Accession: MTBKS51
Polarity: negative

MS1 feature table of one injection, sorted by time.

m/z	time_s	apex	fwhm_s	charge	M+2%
124.984	53	2.0e1	4	-	-
605.004	54	1.9e1	3	-	-
644.023	55	3.4e1	2	-	-
956.058	56	4.0e1	4	-	-
161.046	57	3.6e1	3	-	-
207.050	57	3.1e1	6	-	-
687.103	57	2.9e1	3	-	-
149.045	57	4.2e1	3	-	-
117.018	57	2.8e1	4	-	-
129.018	58	3.3e1	7	-	-
142.995	58	2.9e1	2	-	-
346.817	60	2.5e1	5	-	-
360.715	60	3.6e1	5	-	-
226.804	60	3.5e1	4	-	-
764.839	60	1.5e1	5	-	-
738.926	61	3.6e1	6	-	-
248.847	61	3.2e1	8	-	-
117.927	62	7.1e0	4	-	-
194.930	62	3.7e1	3	-	-
173.008	63	2.0e1	3	-	-
643.162	63	1.6e1	6	-	-
113.022	63	1.2e1	3	-	-
723.099	63	1.2e1	5	-	-
459.815	63	8.1e0	5	-	-
116.927	64	3.2e1	6	-	-
230.850	64	1.7e1	4	-	-
644.030	64	1.3e1	4	-	-
168.888	64	1.6e1	8	-	-
132.867	64	1.0e1	3	-	-
365.759	64	9.1e0	5	-	-
183.020	65	1.0e1	3	-	-
617.960	65	3.0e1	8	-	-
323.891	65	2.8e1	8	-	-
284.901	65	1.6e1	5	-	-
149.040	65	8.1e0	3	-	-
178.880	65	8.0e0	3	-	-
142.997	66	4.1e1	15	-	-
173.007	66	2.1e1	6	-	-
129.020	66	1.1e1	9	-	-
111.008	66	9.1e0	9	-	-
